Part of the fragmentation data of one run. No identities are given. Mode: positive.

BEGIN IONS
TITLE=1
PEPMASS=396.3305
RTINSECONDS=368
89.0632 366
115.0579 137
133.0838 313
166.9830 297
211.9085 198
230.9488 275
239.1483 435
255.1747 427
271.9385 336
273.2448 290
277.1891 290
283.2456 175
283.8682 168
296.2921 999
297.2405 511
308.2899 214
313.2734 221
361.1718 336
371.1266 465
371.6821 122
376.2106 427
379.3044 709
380.0182 206
380.3095 739
381.3059 313
382.1409 236
394.2789 496
394.3263 259
END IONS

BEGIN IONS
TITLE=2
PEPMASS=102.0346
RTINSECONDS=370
79.0193 591
88.0212 436
90.5306 591
98.2211 84
99.5337 999
100.0382 429
END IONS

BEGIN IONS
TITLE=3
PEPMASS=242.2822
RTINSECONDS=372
85.1010 999
141.0946 825
173.8495 803
209.1512 890
END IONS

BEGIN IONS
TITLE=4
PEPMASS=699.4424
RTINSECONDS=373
133.0872 619
140.0975 495
199.1219 513
205.1171 504
211.2118 601
217.1438 548
224.0586 557
228.1419 504
255.2257 486
271.1558 521
303.2012 566
308.3146 637
322.7101 557
371.2225 566
377.9866 477
381.1819 530
411.1695 451
427.2051 521
498.3083 548
559.3825 460
600.4651 760
605.4247 840
633.3247 486
643.3875 469
645.4111 460
662.4357 521
681.4554 583
699.4400 999
END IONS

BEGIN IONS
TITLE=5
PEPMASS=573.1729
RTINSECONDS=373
119.0822 28
123.0830 37
123.1139 33
133.0829 30
141.0757 34
163.0708 32
177.0937 34
177.1135 35
233.0738 60
273.2285 30
283.1721 29
290.0376 28
308.1889 33
311.2186 41
323.2066 34
334.8862 41
365.1384 44
370.9736 35
377.2719 34
397.3720 36
409.1926 32
429.1220 28
457.2162 34
458.2132 35
524.8480 29
530.8541 41
541.8297 33
573.1721 999
END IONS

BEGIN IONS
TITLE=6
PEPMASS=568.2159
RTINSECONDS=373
89.0613 94
105.0300 102
113.0581 101
149.0612 999
150.0645 556
155.0113 90
175.0941 135
181.0441 82
193.0863 415
194.0926 130
195.0926 96
311.2571 102
341.1036 603
342.1057 144
342.1979 89
346.0368 113
359.2893 80
371.1727 80
378.7445 87
380.1579 108
446.2017 85
455.2333 113
487.3659 189
488.3701 102
501.2592 113
509.1659 146
511.1527 106
535.3109 113
END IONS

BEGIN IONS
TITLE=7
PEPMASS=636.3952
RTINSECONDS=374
101.0587 347
111.0505 500
133.0816 472
140.0787 437
161.0942 361
189.1110 402
217.1584 361
223.1282 472
227.2090 347
239.1410 347
262.1896 423
306.1715 500
359.2026 340
365.1320 409
367.1355 416
433.2955 326
462.2545 347
478.2431 381
494.2958 354
497.3058 368
514.3713 354
556.4373 999
564.2358 340
579.8689 347
581.3826 340
629.2413 375
633.3195 368
634.4181 472
END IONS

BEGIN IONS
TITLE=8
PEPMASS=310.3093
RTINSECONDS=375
93.0714 239
107.9654 179
110.1034 286
126.8406 60
152.1534 196
161.0914 230
177.1596 145
209.1940 175
215.1765 145
240.2733 128
263.9724 222
275.0846 243
280.2955 188
292.2930 209
293.2012 175
294.2881 111
298.9856 162
308.3176 111
310.3103 999
END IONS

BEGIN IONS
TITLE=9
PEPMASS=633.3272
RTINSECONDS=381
89.0594 155
118.0841 182
126.1006 188
133.0868 356
145.0630 168
168.1074 152
177.1120 317
211.1307 141
238.1580 152
245.1916 144
247.2035 168
290.1964 157
313.9421 182
321.2115 215
335.2498 179
356.2094 168
365.1283 246
374.7581 168
403.1863 149
410.2383 171
412.2661 144
449.2592 210
495.2476 144
513.3898 193
586.7099 166
630.3880 171
631.4616 179
633.3294 999
END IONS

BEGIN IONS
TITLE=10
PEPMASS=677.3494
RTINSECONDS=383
89.0613 71
115.0537 85
127.1118 73
127.1476 69
136.0911 85
171.1029 88
185.1326 83
211.0413 87
227.1310 71
307.2229 71
309.1260 83
315.2929 71
375.1973 77
416.2439 72
431.2990 83
475.3390 81
487.3546 73
540.0633 79
548.3226 69
557.4023 155
558.4043 152
559.3965 71
562.6973 96
569.1478 80
575.4123 80
599.4526 72
669.9438 83
677.3521 999
END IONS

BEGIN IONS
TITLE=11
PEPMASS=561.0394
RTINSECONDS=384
80.0649 303
81.0874 238
85.1035 420
89.0623 639
94.0791 276
105.0543 254
125.0860 314
125.1382 307
133.0829 643
157.1397 276
177.1121 284
199.1227 261
221.1354 371
254.1406 261
283.1789 564
290.3457 261
312.1977 257
317.7084 363
371.1611 250
375.2396 295
384.2502 276
407.2605 272
465.3796 958
482.4043 999
483.4050 821
515.8466 269
555.6993 265
556.0341 284
END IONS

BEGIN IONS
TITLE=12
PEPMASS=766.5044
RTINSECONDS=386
99.1157 473
119.0909 473
133.0871 405
175.0967 353
177.0910 413
235.1307 368
247.1381 443
247.1990 586
272.2009 383
291.2268 420
307.2333 383
324.7165 420
363.1809 383
397.2808 466
415.2427 368
420.1751 435
451.2380 443
467.3202 450
499.4048 428
522.2416 383
523.1960 375
563.0887 375
691.4712 473
744.8806 488
746.5092 361
758.4965 405
763.5710 375
766.5071 999
END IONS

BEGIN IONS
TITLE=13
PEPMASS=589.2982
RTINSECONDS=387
125.1360 151
133.0875 175
153.0868 112
189.0864 125
195.0639 154
197.0802 128
199.1199 197
219.1138 146
289.2019 135
291.2203 162
295.2338 122
328.1970 167
352.7513 173
398.2482 128
469.3490 146
470.3487 135
481.2692 138
509.3453 112
509.4068 284
569.0530 189
570.4183 157
582.8934 122
585.0455 154
586.3619 133
586.6960 146
587.3366 120
587.4329 151
589.2971 999
END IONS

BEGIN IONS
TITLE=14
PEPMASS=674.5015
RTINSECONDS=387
99.1215 99
107.0709 97
117.0883 109
121.0666 123
124.0840 126
127.1655 102
133.0829 270
173.1293 125
177.1121 214
209.1136 105
219.1284 117
232.1351 125
243.2339 106
265.1657 108
295.6812 97
336.6673 99
349.1846 125
484.8255 105
566.3292 112
575.4135 756
576.4116 576
577.4135 165
593.4272 102
598.4647 120
652.5411 112
657.4767 178
670.4742 100
674.5032 999
END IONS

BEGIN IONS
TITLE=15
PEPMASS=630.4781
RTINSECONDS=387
89.0607 176
133.0654 130
133.0857 183
134.0925 95
135.0911 100
149.1328 95
177.1129 90
178.1185 93
197.1443 88
239.1746 90
243.1199 91
249.1987 102
251.1387 98
254.1436 103
287.2510 97
291.2270 161
328.1356 98
355.1935 115
460.2782 105
484.1779 91
553.4286 91
553.4969 97
562.8576 93
614.4495 273
625.9111 90
626.4116 115
627.3235 113
630.4749 999
END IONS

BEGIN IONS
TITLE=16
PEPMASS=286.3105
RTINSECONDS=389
109.1025 133
151.1449 133
235.2099 126
253.2128 92
268.2964 351
268.3249 197
284.3307 179
286.3099 999
END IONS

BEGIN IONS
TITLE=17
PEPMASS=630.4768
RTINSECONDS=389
89.0632 331
113.1003 337
135.9543 331
141.0544 318
177.1085 649
178.1163 407
191.0322 388
199.2033 344
200.1845 337
255.9311 414
292.2253 356
303.2247 420
304.2417 382
307.1741 344
317.2479 407
349.1612 325
363.2566 420
367.2534 414
370.1086 375
405.2730 337
419.2872 407
468.3564 369
471.2520 560
513.3680 344
531.3865 477
533.5597 426
627.2828 325
630.4783 999
END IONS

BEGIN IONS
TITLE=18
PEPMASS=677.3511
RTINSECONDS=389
89.0622 100
161.1648 81
171.1185 103
171.1367 103
189.1383 92
223.1311 202
250.1914 80
287.1433 77
333.2801 102
339.1927 86
349.1760 92
350.2244 78
361.7237 86
369.3098 105
372.2036 86
391.3280 89
485.0927 116
512.3038 89
517.2562 83
555.9834 81
561.4294 78
575.4201 78
577.4251 169
597.4537 84
641.8603 86
663.2645 78
670.4412 89
677.3507 999
END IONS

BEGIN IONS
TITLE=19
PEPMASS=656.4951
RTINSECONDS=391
125.0625 324
133.0906 383
157.1221 531
177.1095 330
184.0718 409
200.1506 298
232.1315 367
251.0725 313
257.1855 340
273.1987 478
316.9150 276
350.1907 372
352.7362 335
408.3000 303
425.1815 282
450.3260 276
453.3372 335
466.2891 313
467.3242 361
473.2692 276
549.7850 377
575.4965 372
576.4269 324
639.4849 399
641.4722 276
653.4015 685
654.4012 468
656.4966 999
END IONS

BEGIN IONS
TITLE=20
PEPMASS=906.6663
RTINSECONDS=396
102.0724 565
117.0904 999
118.0950 581
133.0875 736
168.1023 449
175.1297 403
227.1279 387
245.0579 395
255.2318 395
283.2597 899
309.1107 387
347.1506 488
387.2526 480
389.2503 457
391.3750 457
396.2392 449
406.2059 457
449.3716 891
465.2980 511
697.5112 457
727.0564 395
779.4426 395
785.9218 410
830.2336 410
902.2668 426
902.3504 434
903.4973 395
906.6685 759
END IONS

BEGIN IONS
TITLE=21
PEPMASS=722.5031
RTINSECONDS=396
87.0429 433
95.0902 535
121.0622 511
125.0892 393
133.0838 747
193.1177 464
199.1170 393
205.1226 511
221.1386 519
243.1540 582
273.2316 401
283.2604 527
284.2602 677
291.2331 511
294.6839 472
311.3060 645
324.3296 393
335.2208 496
348.7600 559
361.2171 393
404.3130 409
411.2216 433
430.3209 393
441.3185 519
449.3647 999
557.1791 519
661.4735 409
722.5022 873
END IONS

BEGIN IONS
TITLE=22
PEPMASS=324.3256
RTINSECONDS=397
133.1022 385
141.1631 369
171.1385 581
173.1033 328
240.9027 336
248.2677 98
250.9279 246
252.1764 483
263.2982 197
265.2598 270
266.2612 360
281.2186 311
283.1220 360
283.2617 270
285.2803 262
290.0106 213
307.2090 434
320.6706 287
320.8878 213
324.3257 999
END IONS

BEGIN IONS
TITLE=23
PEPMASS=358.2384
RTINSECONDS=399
91.0555 393
109.1047 409
126.0584 433
141.1230 354
159.1172 236
163.0733 401
177.0251 409
186.0265 354
216.1403 291
293.7467 708
293.8830 47
294.7356 346
300.2938 370
307.2058 417
315.2897 385
317.1668 346
323.2033 362
340.9233 157
341.2244 999
342.2166 252
343.2066 472
343.4239 87
356.1913 425
356.3452 268
END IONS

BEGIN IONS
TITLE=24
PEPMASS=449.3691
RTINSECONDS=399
101.0568 340
111.0548 447
113.1343 522
115.0751 462
123.1250 340
161.1375 469
241.1374 409
258.9904 439
283.1790 431
321.2549 477
334.3120 333
345.7414 416
349.2173 500
351.2113 340
352.2441 401
355.2825 696
379.1567 363
391.3717 424
394.3229 333
412.2912 439
430.2885 424
433.1987 999
434.2232 492
440.3132 484
446.6935 507
447.1810 507
447.2987 363
449.3658 515
END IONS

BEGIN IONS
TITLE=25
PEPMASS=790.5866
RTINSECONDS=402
95.0845 119
117.0883 145
133.0853 199
146.0849 124
161.0916 124
177.1069 131
178.1110 138
210.1124 133
221.1326 157
227.2299 126
237.1438 136
243.0828 131
261.1606 136
283.2860 124
314.3123 124
339.2366 129
341.1396 143
385.1798 239
387.1746 122
391.3517 124
418.7949 138
495.3526 136
573.3766 143
617.3793 154
663.5206 161
692.5538 157
773.5844 129
790.5867 999
END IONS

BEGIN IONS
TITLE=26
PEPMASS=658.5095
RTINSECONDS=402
107.0853 211
113.0581 224
115.0622 249
117.9979 270
124.0797 294
133.0867 253
137.1274 249
144.0784 245
147.1199 232
177.1122 290
188.0981 207
203.1260 236
219.1138 216
239.1471 253
258.1047 199
276.1510 261
312.1556 236
315.1588 203
365.2334 228
385.1953 199
402.2293 203
444.2469 220
471.3340 195
489.3448 203
595.3917 253
623.4437 199
641.4759 547
658.5170 999
END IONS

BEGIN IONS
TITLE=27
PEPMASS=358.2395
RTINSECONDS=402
105.0360 351
123.0808 314
123.1426 55
127.0759 117
130.1578 253
162.1582 222
163.0722 999
163.1393 253
163.8816 166
166.0903 339
187.1451 271
197.2254 204
226.1524 247
229.1609 296
252.2490 142
291.0746 222
296.1226 284
299.2335 444
311.1450 247
317.1808 314
336.9303 216
338.2123 216
341.1911 234
341.2181 500
341.2682 345
353.0764 240
355.2612 154
END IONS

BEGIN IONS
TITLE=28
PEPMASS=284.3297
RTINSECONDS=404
80.9478 43
125.1292 41
135.1234 44
139.1062 47
143.1040 40
155.1820 43
165.1589 41
173.0900 66
178.9476 48
191.1805 35
209.1912 48
209.7868 36
213.1866 88
223.2349 51
229.0855 36
230.1247 25
240.2642 39
241.2729 25
247.2443 42
249.2143 43
251.1670 51
251.1985 37
251.2206 19
265.2175 38
265.2434 33
267.2285 42
269.2472 25
284.3311 999
END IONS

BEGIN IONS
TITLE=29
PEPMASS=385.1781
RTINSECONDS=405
163.1443 212
177.1121 200
177.1597 124
205.1568 148
216.1108 192
221.0808 180
251.0757 180
271.2308 192
297.2763 168
303.2217 196
318.9887 112
322.3385 188
324.3215 200
346.9062 184
350.3768 172
359.2890 220
360.2392 120
367.2723 136
367.3371 228
370.3801 244
371.7203 156
383.1869 180
383.2142 116
385.1752 999
END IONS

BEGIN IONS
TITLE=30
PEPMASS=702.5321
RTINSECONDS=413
87.0484 98
89.0612 130
90.0640 83
124.0773 83
127.1465 90
133.0860 156
134.0854 156
177.1081 114
234.1438 78
236.0824 87
243.1662 70
281.0581 70
284.9609 75
311.2321 71
311.2931 97
312.2570 76
315.2819 70
350.2686 88
360.3220 84
390.9776 83
485.2927 76
573.2283 71
635.0632 86
666.5085 71
685.5088 178
686.4940 105
700.4346 71
702.5368 999
END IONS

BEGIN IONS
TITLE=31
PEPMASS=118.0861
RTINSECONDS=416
117.8424 45
118.0861 999
END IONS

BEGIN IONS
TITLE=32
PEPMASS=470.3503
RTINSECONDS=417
89.0608 573
109.0942 328
117.1012 355
125.1404 420
133.0875 693
140.0692 311
164.0775 339
167.1141 355
177.1092 300
180.9878 344
183.2144 306
210.1181 317
245.9582 322
249.1517 344
254.1405 999
271.2621 377
291.1897 349
362.2233 655
370.7310 317
371.2390 600
374.3005 322
419.3197 339
430.3210 349
451.3170 530
461.8387 792
462.3381 530
464.3081 562
470.3448 573
END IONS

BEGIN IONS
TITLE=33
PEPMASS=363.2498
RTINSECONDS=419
120.0016 387
132.9898 361
158.9590 374
179.0647 290
216.0524 290
245.1482 264
251.0915 303
305.2433 239
321.8676 239
334.9006 264
335.1990 264
336.2116 213
342.9594 251
346.2845 226
347.2025 206
351.1774 142
361.2474 174
363.2502 999
END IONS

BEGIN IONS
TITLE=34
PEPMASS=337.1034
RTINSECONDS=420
142.1259 495
165.1104 462
169.1995 537
175.1361 554
209.0446 445
222.0810 403
242.9246 361
270.9591 327
280.8917 378
285.1659 420
290.1728 243
300.2658 361
319.2906 453
320.2895 386
337.1010 999
END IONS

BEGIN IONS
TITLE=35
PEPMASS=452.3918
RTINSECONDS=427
113.1279 381
137.1369 296
139.0689 440
175.0863 347
181.0870 372
185.9939 415
189.1604 432
221.1373 271
229.1550 533
240.1475 330
261.1511 262
264.9266 356
267.1672 372
272.9725 381
285.1898 356
289.2224 457
368.8404 398
390.3616 525
395.1918 288
395.3341 406
413.2766 364
414.1945 423
415.3281 313
434.3351 999
435.3687 339
436.3633 406
437.3356 339
450.8078 432
END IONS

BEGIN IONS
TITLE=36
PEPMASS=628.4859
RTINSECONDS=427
93.0735 495
109.1005 495
111.0695 470
124.0820 504
133.0867 504
151.1084 495
164.1006 470
173.0798 658
177.1177 572
205.1428 546
221.1391 999
265.2049 555
277.1895 487
283.0887 452
283.2628 452
291.2104 444
295.2101 683
306.6868 495
371.3224 461
409.2934 470
453.4624 495
454.3348 512
515.3324 452
516.3483 512
527.8083 649
530.9735 444
569.6796 572
628.4922 777
END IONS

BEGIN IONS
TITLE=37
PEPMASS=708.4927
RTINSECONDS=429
83.8803 193
124.0774 253
133.0838 196
177.1122 245
188.1062 182
193.0846 189
197.1220 228
244.8153 273
269.1364 203
309.2122 182
309.2925 217
310.2878 214
313.2277 238
323.8179 207
355.2622 189
413.1145 179
467.3458 267
563.4142 203
629.8894 182
664.6167 245
671.1362 179
673.0689 235
704.5298 189
704.7281 305
705.3797 193
706.4357 182
706.5394 200
708.4977 999
END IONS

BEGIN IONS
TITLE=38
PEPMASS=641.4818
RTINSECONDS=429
89.0630 384
133.0912 400
165.0747 484
177.1138 938
190.1293 392
192.0915 461
209.1108 461
221.1330 476
222.1345 369
227.2299 361
260.2104 530
263.0465 377
271.1753 530
272.2632 392
281.1485 484
281.2518 461
313.2076 430
316.2997 507
357.1971 400
416.2679 384
444.8420 415
459.2749 638
463.3791 569
467.3459 384
623.6287 430
639.4250 384
639.8976 653
641.4751 999
END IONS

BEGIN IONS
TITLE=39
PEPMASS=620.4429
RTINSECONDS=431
105.0422 87
111.0443 96
149.0575 92
153.1262 109
163.0759 120
171.1004 126
177.1123 87
187.1439 109
194.0916 129
217.1937 81
259.1599 94
275.1906 100
303.7451 144
333.2695 118
349.1169 98
356.1799 102
409.3335 91
491.3127 81
503.4427 89
513.4296 116
534.3043 96
548.2904 131
585.3393 107
600.1249 89
600.4590 94
617.4920 109
618.4084 283
620.4415 999
END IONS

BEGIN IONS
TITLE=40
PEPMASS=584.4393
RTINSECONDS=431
99.0801 791
101.0947 753
131.0780 830
139.0712 571
161.0917 649
173.1216 935
177.0409 701
178.1191 649
225.1134 610
231.2029 701
236.1042 740
249.2146 779
270.0440 922
309.2054 779
455.2759 610
461.7590 675
501.3681 649
506.2164 584
525.3736 999
531.3903 623
538.4110 843
557.0671 948
564.3210 623
565.3085 688
567.4377 740
569.3996 636
581.3589 584
582.4588 623
END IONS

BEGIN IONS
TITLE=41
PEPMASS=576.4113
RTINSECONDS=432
89.0576 205
123.1139 199
125.1337 283
130.0965 215
149.0607 393
151.1132 195
165.0824 199
177.1156 249
187.1505 222
195.1231 199
277.1396 178
283.3026 259
307.1916 219
372.2995 209
382.3471 185
393.3481 178
397.3492 558
416.3737 232
437.8426 199
479.3922 182
482.3383 195
496.4149 421
501.3170 229
510.1688 192
533.0089 178
539.3890 182
574.3900 188
576.4153 999
END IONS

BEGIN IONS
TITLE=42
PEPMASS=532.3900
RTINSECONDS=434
100.1176 194
125.0336 157
147.1102 171
149.0611 261
177.1306 171
231.0907 186
238.1765 201
245.1419 179
311.2920 153
325.2538 194
347.2357 153
348.9047 227
361.3228 164
365.1305 197
368.3513 160
388.2546 157
404.2849 171
457.3094 157
491.7837 186
498.2545 153
502.1047 164
510.5277 168
517.3553 220
519.3423 160
520.3712 220
529.3615 179
530.3478 160
532.3854 999
END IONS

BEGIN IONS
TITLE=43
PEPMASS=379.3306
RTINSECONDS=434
75.0343 555
115.0883 999
116.0880 357
133.0952 389
151.1008 563
169.0521 428
173.1240 380
177.1080 666
182.0886 285
195.1237 516
216.1224 333
241.1401 190
251.0509 262
256.2300 444
262.9432 500
271.2341 436
277.9906 428
289.2491 365
318.9283 278
356.1269 198
363.3360 293
365.2901 571
377.2600 317
377.3235 674
379.3324 373
END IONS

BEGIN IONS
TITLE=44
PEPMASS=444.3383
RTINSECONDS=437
128.9518 257
150.0155 156
171.1134 124
175.1467 225
191.1037 144
223.0658 189
236.2752 189
261.1060 128
285.2802 173
288.9180 164
298.1135 229
310.9451 173
331.0592 88
355.2050 124
379.2050 168
387.1120 160
399.2209 164
411.2984 132
425.3253 205
425.9569 76
426.9586 225
438.2046 148
440.2670 120
441.2853 100
441.4566 180
442.4387 124
444.3376 999
END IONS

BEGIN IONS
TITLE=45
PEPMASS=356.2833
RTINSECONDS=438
75.0274 410
101.0407 295
117.0712 568
147.0934 431
149.1329 158
149.9595 79
150.0593 144
233.1565 374
245.2153 309
263.2399 338
288.9147 302
294.8855 122
295.1758 352
295.2031 338
326.3306 223
331.2978 302
333.2983 230
334.0973 115
338.3439 237
339.3539 374
354.3177 266
356.2845 999
END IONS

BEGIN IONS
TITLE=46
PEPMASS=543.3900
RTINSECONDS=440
109.0630 414
117.0937 318
118.0950 333
121.0972 370
133.0791 437
170.1965 370
171.1028 340
175.1402 496
209.1136 400
233.0683 400
287.2072 326
291.2235 459
305.8757 363
317.2159 503
329.3141 999
350.2614 392
389.3208 333
424.2146 414
424.3415 318
447.2895 340
449.3294 370
469.8717 370
489.7490 326
495.3920 363
498.1790 437
512.7940 340
526.4473 363
540.4357 570
END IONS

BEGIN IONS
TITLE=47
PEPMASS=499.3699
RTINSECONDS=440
85.1046 344
89.0613 702
113.1299 253
116.0688 268
117.0880 306
133.0865 253
149.0989 296
199.1592 363
209.8129 291
221.1401 330
254.1387 296
282.7240 258
295.2202 282
317.6943 287
328.2541 320
369.3230 263
384.2347 306
384.7531 320
395.2179 306
395.7371 272
405.8056 325
442.2380 502
442.3216 359
482.3383 272
490.8651 999
491.3506 545
497.3567 401
499.3688 688
END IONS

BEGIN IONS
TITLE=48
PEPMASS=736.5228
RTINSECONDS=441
117.0927 68
145.0991 89
157.0924 78
173.1529 86
233.1292 82
262.1542 103
286.2043 78
312.3664 75
313.2946 86
316.7772 68
374.2199 123
431.6790 70
441.2603 70
447.0797 81
480.3844 70
486.7888 73
507.2768 104
636.4827 86
676.8135 70
681.4190 73
690.0605 68
692.8468 75
703.4677 120
717.5415 68
732.5602 146
732.7123 76
733.5579 70
736.5220 999
END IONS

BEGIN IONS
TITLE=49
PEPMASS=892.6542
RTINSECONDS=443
107.0833 230
115.1113 221
117.0841 239
133.0871 801
135.0219 230
155.1772 239
175.1046 239
177.1161 216
197.2198 203
213.1084 226
221.1337 267
228.2074 262
235.0820 290
268.1980 322
271.1165 322
291.2238 295
312.3699 253
347.3398 207
355.2462 198
423.1838 212
446.2646 226
569.4041 207
591.8887 244
592.7741 258
611.4565 230
779.2434 203
830.8644 216
892.6595 999
END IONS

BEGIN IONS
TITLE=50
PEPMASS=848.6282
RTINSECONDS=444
89.0606 181
97.1014 121
131.0734 121
133.0853 328
140.0645 136
141.1678 145
141.9341 157
146.0849 150
164.1540 195
177.1083 185
219.0903 117
219.1286 157
221.1398 126
239.1471 119
241.2563 145
254.1248 126
265.1562 136
286.2918 119
348.8234 114
383.2184 119
422.2437 133
613.1290 164
632.4468 117
723.4433 124
797.9896 188
828.4709 126
830.6238 121
848.6267 999
END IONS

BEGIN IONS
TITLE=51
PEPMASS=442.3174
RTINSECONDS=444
87.0467 409
107.0668 486
137.0879 381
149.0582 999
149.1839 506
150.0630 402
151.0961 416
173.1320 430
211.1483 326
218.2085 319
226.0837 160
229.2632 326
233.8400 42
250.1475 340
259.1694 298
292.1948 291
326.8947 236
327.7507 486
333.7849 347
361.3723 361
373.1363 180
396.3463 270
416.8404 153
426.2990 312
438.2421 222
440.4495 402
END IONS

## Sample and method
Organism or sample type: Homo sapiens
Instrument: maXis
Study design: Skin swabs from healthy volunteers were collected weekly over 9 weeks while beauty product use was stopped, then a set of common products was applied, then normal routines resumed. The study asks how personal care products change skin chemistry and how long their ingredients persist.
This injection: time: week 5.5; clinical group: healthy; treatment: common beauty products applied; method: C18 positive ESI, maXis Q-TOF; material: skin swab, Foot
Study: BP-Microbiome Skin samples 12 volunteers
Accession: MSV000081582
